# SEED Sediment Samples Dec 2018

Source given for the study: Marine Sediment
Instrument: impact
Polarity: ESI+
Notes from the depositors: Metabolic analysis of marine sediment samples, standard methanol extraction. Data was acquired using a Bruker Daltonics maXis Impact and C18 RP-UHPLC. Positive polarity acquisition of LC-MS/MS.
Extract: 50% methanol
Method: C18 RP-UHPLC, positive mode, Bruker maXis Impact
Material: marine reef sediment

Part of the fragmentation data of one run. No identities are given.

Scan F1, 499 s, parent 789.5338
strong (>30%): 789.534

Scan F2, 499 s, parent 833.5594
strong (>30%): 833.560
weak (<5%): 226.950 831.519 832.024

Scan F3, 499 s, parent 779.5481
strong (>30%): 779.550
medium (5-30%): 309.278
weak (<5%): 89.060 95.084 158.963 174.955 226.949 300.896 307.267 310.925 368.891 709.440 776.003 776.473 777.994

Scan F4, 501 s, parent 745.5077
strong (>30%): 745.508

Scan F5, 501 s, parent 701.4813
strong (>30%): 701.481
weak (<5%): 226.951

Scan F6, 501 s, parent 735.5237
strong (>30%): 735.523
weak (<5%): 200.952 226.954 309.278

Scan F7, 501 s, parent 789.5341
strong (>30%): 789.534
medium (5-30%): 200.952 226.953 787.503 787.988
weak (<5%): 90.976 158.961 242.941 310.931 378.918 769.152 769.480 769.814

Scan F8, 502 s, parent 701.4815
strong (>30%): 701.482
weak (<5%): 226.952

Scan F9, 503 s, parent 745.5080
strong (>30%): 200.951 745.508
medium (5-30%): 158.962 216.921 226.953 336.927 724.782 725.126 725.456 743.469 743.964
weak (<5%): 90.978 218.917 307.264 404.913 725.792 742.444

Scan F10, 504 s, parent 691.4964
strong (>30%): 691.498
medium (5-30%): 216.923 226.952
weak (<5%): 174.953 200.951 218.922 307.265 352.899 688.421 688.922

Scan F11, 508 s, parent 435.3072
strong (>30%): 435.307

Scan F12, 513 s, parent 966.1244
strong (>30%): 966.125
medium (5-30%): 200.953 226.950 420.893 624.864 899.586 900.077 900.584
weak (<5%): 307.260 309.270 352.893 430.921 901.092

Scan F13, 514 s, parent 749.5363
strong (>30%): 749.538
medium (5-30%): 128.952 140.069 200.952 206.891 216.923 218.921 226.952 437.193 746.461

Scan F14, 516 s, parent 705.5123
strong (>30%): 226.951 705.515
medium (5-30%): 158.965
weak (<5%): 200.951 294.936 362.928 651.391 702.479 703.447

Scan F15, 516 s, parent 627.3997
strong (>30%): 624.037 627.401
medium (5-30%): 128.954 158.963 216.923 226.951
weak (<5%): 264.927 331.958 542.005 607.392 625.444

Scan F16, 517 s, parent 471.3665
strong (>30%): 471.365
medium (5-30%): 200.952
weak (<5%): 90.974

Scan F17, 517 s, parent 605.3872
strong (>30%): 605.386
medium (5-30%): 200.951
weak (<5%): 64.976 158.964 216.923 226.950 311.292 336.928 603.451

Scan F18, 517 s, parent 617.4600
strong (>30%): 617.461
medium (5-30%): 477.991 540.006 583.374 583.874
weak (<5%): 158.965 226.955 245.934 289.940 290.936 309.948 311.952 331.957 351.959 393.972 413.976 415.971 455.987 457.983 475.992 558.018 584.376

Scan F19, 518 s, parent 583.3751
strong (>30%): 583.374
weak (<5%): 252.876 311.294

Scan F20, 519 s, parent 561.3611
strong (>30%): 561.360
weak (<5%): 90.974 128.955 158.962 226.951 311.294 559.127 559.516

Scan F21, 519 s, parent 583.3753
strong (>30%): 583.374
medium (5-30%): 90.977 242.848 252.877

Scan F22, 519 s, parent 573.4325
strong (>30%): 573.435
medium (5-30%): 539.350 539.849
weak (<5%): 174.952 184.887 200.952 242.846 540.352 571.442

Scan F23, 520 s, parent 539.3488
strong (>30%): 539.347
medium (5-30%): 200.953
weak (<5%): 64.978 90.974 226.954 256.274 282.277 311.294 336.925 537.253

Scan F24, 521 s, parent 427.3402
strong (>30%): 427.340
medium (5-30%): 90.977 158.965 226.955
weak (<5%): 184.888

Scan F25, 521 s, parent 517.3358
strong (>30%): 517.334
weak (<5%): 184.887 311.292

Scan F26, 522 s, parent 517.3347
strong (>30%): 517.335
weak (<5%): 244.848

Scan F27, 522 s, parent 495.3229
strong (>30%): 495.323
medium (5-30%): 311.299
weak (<5%): 90.976 158.964 184.885 226.948

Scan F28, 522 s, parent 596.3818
strong (>30%): 596.382
medium (5-30%): 200.953
weak (<5%): 184.890 190.922 216.926 226.951 312.326 326.898 336.943

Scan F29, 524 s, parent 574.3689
strong (>30%): 574.370
weak (<5%): 252.878

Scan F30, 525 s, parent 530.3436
strong (>30%): 530.342
weak (<5%): 64.978 80.949 158.963 184.896 200.951 337.310 338.314

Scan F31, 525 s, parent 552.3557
strong (>30%): 552.355
medium (5-30%): 550.631
weak (<5%): 90.975 132.987 158.966 216.924 226.952

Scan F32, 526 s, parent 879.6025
strong (>30%): 879.603
weak (<5%): 158.965 200.955 216.923 226.951 307.266 336.924 782.466 877.526 877.579

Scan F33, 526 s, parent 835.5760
strong (>30%): 835.576
medium (5-30%): 833.561
weak (<5%): 226.951 362.925

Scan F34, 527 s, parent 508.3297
strong (>30%): 508.328
weak (<5%): 184.885 256.263

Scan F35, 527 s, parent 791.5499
strong (>30%): 791.549
weak (<5%): 789.538

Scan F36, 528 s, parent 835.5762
strong (>30%): 835.575
medium (5-30%): 226.950
weak (<5%): 158.963 200.952 294.933 336.934 362.926 430.825 540.889 797.518 832.536 833.039 833.560

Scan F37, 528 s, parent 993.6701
strong (>30%): 993.667
medium (5-30%): 226.952
weak (<5%): 158.964 216.924 294.942 336.928 378.916 420.890 446.892 514.895 791.554 963.616 964.116

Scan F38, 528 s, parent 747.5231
strong (>30%): 747.524
weak (<5%): 200.952 226.951 336.927

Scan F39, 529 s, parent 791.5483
strong (>30%): 789.532 791.553
medium (5-30%): 226.950
weak (<5%): 200.953 216.921 258.909 320.867 352.898 388.853 760.494 769.146 769.468 789.004

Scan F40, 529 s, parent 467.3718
strong (>30%): 467.372
medium (5-30%): 184.889
weak (<5%): 465.254

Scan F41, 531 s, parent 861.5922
strong (>30%): 861.592
weak (<5%): 90.977 226.954 837.856 838.185

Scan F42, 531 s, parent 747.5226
strong (>30%): 200.953 745.507 747.521
medium (5-30%): 158.965 216.922 226.952 307.262 336.926
weak (<5%): 90.978 404.912 744.979

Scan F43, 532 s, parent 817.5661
strong (>30%): 817.566
weak (<5%): 216.923 226.955 793.484 793.826 794.163

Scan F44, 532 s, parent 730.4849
strong (>30%): 730.483
medium (5-30%): 200.953 320.861
weak (<5%): 184.889 252.871 388.850 659.466 710.109 710.447 718.449 727.454 727.967 728.967

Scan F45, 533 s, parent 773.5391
strong (>30%): 773.539
weak (<5%): 158.964 200.950 226.952 307.261 708.463 754.133 769.827 771.521

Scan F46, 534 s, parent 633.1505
strong (>30%): 633.150
medium (5-30%): 226.951
weak (<5%): 158.963 216.927 226.881 242.847 268.002 294.870 299.059 311.294 329.246 355.070 356.072 357.076

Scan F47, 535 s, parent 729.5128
strong (>30%): 729.512
weak (<5%): 128.951 158.963 200.951 226.948 252.881 307.266 308.279 320.865 326.901 710.119 710.451 727.500

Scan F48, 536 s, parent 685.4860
strong (>30%): 685.488
weak (<5%): 140.069 158.963 200.954 216.923 226.950 353.287 620.912 666.422 673.403 682.457 683.426

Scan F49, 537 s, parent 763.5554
strong (>30%): 763.556
medium (5-30%): 226.952
weak (<5%): 90.977 158.967 200.956 216.922 218.923 232.909 294.944 488.891 730.483 730.988 731.490 739.476 739.797 761.550

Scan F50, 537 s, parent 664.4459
strong (>30%): 664.442
medium (5-30%): 200.952 226.952 252.875 311.294 326.899 598.401 598.903 641.735 662.421
weak (<5%): 661.464

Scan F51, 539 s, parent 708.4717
strong (>30%): 708.471
medium (5-30%): 90.977 174.954 200.951 216.921 226.948 232.907 310.930 326.909 336.929 413.252 676.445

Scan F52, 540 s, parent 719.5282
strong (>30%): 719.530
medium (5-30%): 226.953 310.835 310.928 378.912 686.462 686.962
weak (<5%): 174.954 200.950 242.964 320.866 685.953 687.466 695.429 695.775 717.506

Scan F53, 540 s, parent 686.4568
strong (>30%): 686.458
medium (5-30%): 90.975 200.949 216.924 218.919 226.949 684.428
weak (<5%): 158.963 280.894 683.430

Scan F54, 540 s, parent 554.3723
strong (>30%): 552.356 552.858 554.372
medium (5-30%): 158.964 216.926 226.952 551.637 552.630
weak (<5%): 90.976 200.950 244.843 280.893 552.805

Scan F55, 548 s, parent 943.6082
strong (>30%): 943.607
weak (<5%): 158.962 200.953 216.923 226.954 307.270 310.927 336.924 404.919 410.858 472.906 498.900 572.840 794.481 794.989 795.495 795.981 877.585 878.070 878.573

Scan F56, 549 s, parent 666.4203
strong (>30%): 664.447 666.420
medium (5-30%): 158.964 200.951 226.951 258.907 283.264 307.259 311.296 336.923 497.340 662.939 663.427

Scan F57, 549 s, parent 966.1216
strong (>30%): 966.122
medium (5-30%): 158.966 200.955 226.951 420.884 488.886 816.495 899.587 900.085 900.593
weak (<5%): 90.978 216.925 218.921 320.861 352.903 354.889 556.869 624.778 624.873 817.490 901.093 963.578

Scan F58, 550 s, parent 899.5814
strong (>30%): 899.582
medium (5-30%): 226.953 750.465 750.952
weak (<5%): 90.976 158.963 200.953 216.923 218.920 352.901 354.890 362.929 420.892 488.892 556.786 624.861 751.464 751.970 833.532 834.045 863.065

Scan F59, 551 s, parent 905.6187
strong (>30%): 877.564 905.619
medium (5-30%): 158.963 200.949 226.952 362.927 430.915 834.057 878.063 878.569
weak (<5%): 294.946 504.766 833.538

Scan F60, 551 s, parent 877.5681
strong (>30%): 877.568
medium (5-30%): 200.953
weak (<5%): 90.976 158.964 216.920 226.954 307.267 336.928 368.886 404.916 410.864 468.817 472.897 728.439 728.947 729.446 811.559

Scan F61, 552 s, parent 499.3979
strong (>30%): 499.397
medium (5-30%): 90.976 158.964 184.889 226.951
weak (<5%): 182.892 252.877

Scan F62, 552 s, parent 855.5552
strong (>30%): 855.558
medium (5-30%): 158.965 200.950 226.950 307.269 310.930 320.868 378.919 446.904 514.891 706.934 818.542 819.047
weak (<5%): 216.926 227.197 242.941 378.823 446.813 706.427 707.434 789.513 853.846

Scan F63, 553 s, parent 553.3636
strong (>30%): 550.627 553.364
medium (5-30%): 158.964 216.923 226.951 551.632
weak (<5%): 90.976 184.888 200.951 284.810
